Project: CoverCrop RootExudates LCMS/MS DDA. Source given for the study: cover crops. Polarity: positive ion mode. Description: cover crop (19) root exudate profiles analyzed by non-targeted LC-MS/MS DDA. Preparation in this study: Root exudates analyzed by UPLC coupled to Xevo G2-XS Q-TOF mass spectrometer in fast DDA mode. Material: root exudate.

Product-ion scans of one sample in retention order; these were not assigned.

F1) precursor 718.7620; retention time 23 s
1. 214.9201 [6.02]
2. 344.8627 [3.16]
3. 344.8810 [21.29]
4. 368.8783 [3.85]
5. 458.8511 [11.72]
6. 458.8686 [7.02]
7. 459.8597 [3.85]
8. 474.8370 [100.00]
9. 475.8379 [4.62]
10. 572.8406 [5.07]
11. 588.8168 [23.50]
12. 590.8148 [3.41]
13. 604.7985 [76.90]
14. 605.8060 [13.96]
15. 606.8178 [3.21]
16. 608.8184 [5.91]
17. 702.7979 [4.07]
18. 708.7858 [3.47]

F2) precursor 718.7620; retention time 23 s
1. 214.9191 [16.69]
2. 344.8753 [31.74]
3. 344.8903 [6.82]
4. 348.8745 [4.79]
5. 458.8333 [3.27]
6. 458.8561 [16.49]
7. 458.8761 [7.90]
8. 462.8332 [2.85]
9. 474.8365 [100.00]
10. 478.8280 [5.43]
11. 588.8093 [12.70]
12. 588.8316 [23.33]
13. 589.8434 [5.50]
14. 604.7959 [63.87]
15. 605.8154 [7.50]
16. 606.7939 [3.75]
17. 614.7615 [6.50]
18. 704.7922 [3.30]

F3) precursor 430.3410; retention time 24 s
1. 140.9199 [1.56]
2. 170.9386 [2.69]
3. 174.9238 [1.94]
4. 198.9456 [4.63]
5. 200.9346 [2.16]
6. 214.9178 [100.00]
7. 215.9292 [1.51]
8. 218.8985 [4.67]
9. 218.9083 [15.20]
10. 218.9213 [11.66]
11. 222.9172 [1.51]
12. 274.8749 [1.51]
13. 282.9064 [2.64]
14. 282.9197 [3.34]
15. 283.9064 [1.72]
16. 297.7610 [1.99]
17. 350.8249 [2.59]
18. 352.8477 [3.39]

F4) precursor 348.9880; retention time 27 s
1. 112.1014 [10.98]
2. 140.9953 [18.38]
3. 145.9715 [7.40]
4. 169.0250 [21.24]
5. 169.0349 [20.25]
6. 170.0348 [7.70]
7. 171.0389 [21.29]
8. 171.0472 [20.08]
9. 186.9991 [17.08]
10. 187.0094 [7.79]
11. 189.9629 [15.00]
12. 189.9732 [8.22]
13. 200.0167 [11.77]
14. 215.0322 [100.00]
15. 215.0446 [18.09]
16. 246.0157 [18.20]
17. 261.0352 [13.32]
18. 305.0359 [10.43]

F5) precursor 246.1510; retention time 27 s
1. 101.0464 [1.35]
2. 112.0957 [1.98]
3. 112.1047 [2.94]
4. 118.0870 [100.00]
5. 119.0896 [3.02]
6. 128.0345 [1.47]
7. 128.0447 [1.37]
8. 129.0994 [14.32]
9. 129.1063 [16.38]
10. 130.1056 [1.51]
11. 173.1351 [1.39]

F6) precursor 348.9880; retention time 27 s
1. 112.1007 [9.38]
2. 157.0287 [7.67]
3. 161.9757 [10.64]
4. 169.0251 [10.44]
5. 171.0392 [14.66]
6. 171.0476 [16.09]
7. 187.0017 [15.66]
8. 189.9659 [20.85]
9. 200.0064 [5.74]
10. 201.0179 [9.33]
11. 215.0346 [100.00]
12. 233.0061 [10.41]
13. 246.0099 [6.63]
14. 259.0205 [6.82]
15. 259.0342 [7.78]
16. 261.0348 [5.22]
17. 261.0458 [6.83]
18. 305.0283 [5.21]

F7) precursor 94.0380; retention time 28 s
1. 50.0161 [11.44]
2. 51.0303 [8.40]
3. 52.0339 [8.40]
4. 53.0393 [7.87]
5. 65.0351 [7.40]
6. 65.0411 [15.21]
7. 66.0538 [3.57]
8. 77.0363 [5.54]
9. 77.0443 [3.57]
10. 78.0349 [68.91]
11. 79.0394 [77.19]
12. 79.0454 [100.00]
13. 80.0496 [40.35]
14. 92.0516 [23.72]
15. 92.0610 [7.39]

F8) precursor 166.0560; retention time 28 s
1. 77.0388 [2.53]
2. 79.0540 [3.33]
3. 92.0477 [2.99]
4. 94.0639 [2.46]
5. 106.0631 [5.58]
6. 106.0704 [4.14]
7. 107.0741 [21.74]
8. 108.0754 [2.90]
9. 120.0812 [49.39]
10. 121.0890 [100.00]
11. 122.0940 [10.27]
12. 122.1034 [3.08]
13. 148.0757 [10.48]
14. 149.0793 [1.79]
15. 149.1074 [1.60]
16. 151.0619 [15.36]
17. 151.0707 [3.63]
18. 152.0656 [1.55]

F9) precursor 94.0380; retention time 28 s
1. 51.0227 [5.84]
2. 51.0263 [10.91]
3. 53.0385 [4.48]
4. 65.0359 [9.06]
5. 65.0408 [20.18]
6. 66.0428 [5.19]
7. 67.0550 [6.37]
8. 77.0429 [10.15]
9. 78.0325 [16.82]
10. 78.0372 [43.63]
11. 79.0368 [38.81]
12. 79.0418 [100.00]
13. 79.0470 [80.60]
14. 80.0417 [14.21]
15. 80.0471 [15.74]
16. 80.0554 [11.62]
17. 92.0483 [6.61]
18. 92.0529 [5.66]

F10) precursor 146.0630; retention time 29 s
1. 52.0321 [11.04]
2. 69.0340 [11.80]
3. 83.0544 [19.07]
4. 86.0604 [100.00]
5. 86.1007 [13.31]
6. 87.0420 [35.94]
7. 87.0474 [11.58]
8. 91.0516 [16.38]
9. 101.0431 [10.04]
10. 105.9751 [11.29]
11. 106.0547 [11.80]
12. 110.0984 [11.04]
13. 111.0640 [9.53]
14. 117.0607 [12.81]
15. 119.0711 [11.80]
16. 128.0479 [24.60]
17. 130.0624 [19.58]
18. 132.0700 [18.57]

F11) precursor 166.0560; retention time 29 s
1. 77.0384 [2.76]
2. 79.0542 [1.57]
3. 91.0580 [1.68]
4. 92.0510 [4.24]
5. 93.0575 [1.35]
6. 94.0659 [1.57]
7. 104.0533 [1.25]
8. 106.0648 [11.77]
9. 107.0728 [21.18]
10. 107.0814 [2.89]
11. 108.0809 [1.26]
12. 120.0814 [49.34]
13. 121.0885 [100.00]
14. 122.0934 [11.61]
15. 148.0762 [10.14]
16. 149.1066 [1.61]
17. 149.1162 [1.31]
18. 151.0635 [24.23]

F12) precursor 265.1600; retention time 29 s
1. 69.0452 [26.50]
2. 81.0706 [2.65]
3. 105.0693 [1.44]
4. 127.0197 [1.46]
5. 133.0658 [2.83]
6. 134.0661 [2.30]
7. 134.1002 [1.72]
8. 135.0824 [2.06]
9. 149.1038 [1.99]
10. 158.1076 [1.71]
11. 167.1180 [100.00]
12. 168.1208 [4.34]
13. 168.1302 [2.95]
14. 219.1609 [1.81]
15. 220.1381 [4.95]
16. 229.1375 [1.95]
17. 248.1319 [4.67]
18. 248.1427 [2.28]
